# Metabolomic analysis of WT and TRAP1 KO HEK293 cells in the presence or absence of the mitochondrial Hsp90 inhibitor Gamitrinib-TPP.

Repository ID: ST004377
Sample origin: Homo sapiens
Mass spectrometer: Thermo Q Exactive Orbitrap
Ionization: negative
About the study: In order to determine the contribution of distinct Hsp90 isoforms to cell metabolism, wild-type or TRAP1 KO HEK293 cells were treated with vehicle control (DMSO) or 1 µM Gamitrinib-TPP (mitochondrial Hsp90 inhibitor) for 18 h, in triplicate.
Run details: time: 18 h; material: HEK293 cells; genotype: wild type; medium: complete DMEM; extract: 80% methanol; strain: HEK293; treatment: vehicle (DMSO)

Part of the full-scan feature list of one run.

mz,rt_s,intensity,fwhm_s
166.994,20,1.3e6,15
155.002,46,2.5e6,9
166.994,49,1.3e6,9
112.999,50,1.4e6,142
143.108,62,1.0e6,15
155.002,65,2.3e6,15
166.994,70,1.2e6,21
166.994,78,1.2e6,5
155.002,82,2.3e6,68
89.025,82,2.2e6,56
166.994,117,1.2e6,13
417.323,122,9.5e6,12
265.148,122,7.9e5,12
393.278,122,7.4e5,12
389.291,123,4.6e6,12
89.025,123,2.3e6,28
473.219,124,9.5e5,14
283.265,126,4.6e6,16
281.249,127,4.7e5,15
166.994,128,1.2e6,15
255.233,129,6.3e6,14
127.015,129,7.3e5,46
257.176,138,1.1e6,12
199.171,140,7.9e5,13
166.994,141,1.2e6,5
171.139,149,1.1e6,11
89.025,154,2.1e6,16
155.002,156,1.9e6,11
157.123,156,1.0e6,13
127.015,164,6.8e5,44
150.002,165,5.3e5,12
143.108,169,1.9e6,28
155.002,186,1.9e6,45
141.017,189,7.0e6,72
166.994,189,1.2e6,74
197.963,190,4.7e5,13
194.989,190,4.6e5,16
112.986,191,3.8e7,17
129.056,191,9.8e6,36
89.025,194,2.1e6,18
115.077,206,5.8e5,219
127.015,207,7.3e5,53
155.002,215,1.9e6,9
143.108,215,8.2e5,15
166.994,221,1.2e6,7
89.025,235,2.0e6,35
155.002,239,1.8e6,20
89.025,249,2.0e6,21
155.002,254,1.9e6,21
166.994,259,1.2e6,41
89.025,261,1.9e6,10
353.049,263,3.9e6,26
168.067,263,3.1e6,13
155.002,274,1.8e6,47
166.994,275,1.2e6,30
115.040,276,2.5e6,28
127.015,280,6.7e5,68
111.020,291,9.6e5,26
166.994,310,1.1e6,9
166.994,315,1.1e6,15
89.025,317,2.2e6,39
155.002,317,1.8e6,15
190.055,323,1.4e6,17
166.994,331,1.1e6,7
89.025,333,2.0e6,7
166.994,339,1.1e6,9
155.002,341,1.9e6,9
134.047,343,5.7e5,21
89.025,346,2.0e6,9
127.015,354,6.9e5,50
112.052,355,6.6e5,8
112.052,359,7.7e5,11
85.030,373,9.1e5,20
192.034,406,1.8e6,16
127.001,411,6.3e5,74
101.024,420,6.4e5,8
166.994,421,1.1e6,80
127.015,421,7.9e5,70
164.072,423,3.1e7,15
246.075,423,1.3e6,18
89.024,424,2.4e6,8
101.024,424,6.4e5,9
147.045,424,5.3e5,15
156.991,426,5.5e5,32
132.013,431,1.9e6,14
127.015,434,7.6e5,6
143.108,435,8.0e5,257
130.087,437,5.0e7,15
101.024,440,6.4e5,21
156.991,441,5.3e5,6
218.103,442,1.3e7,14
281.099,442,6.2e5,12
114.020,444,6.1e5,17
300.107,444,4.9e5,12
97.041,447,5.9e5,13
130.051,452,1.6e6,9
156.991,452,5.5e5,14
166.018,456,1.5e6,16
131.091,457,3.0e6,16
212.091,459,1.7e6,21
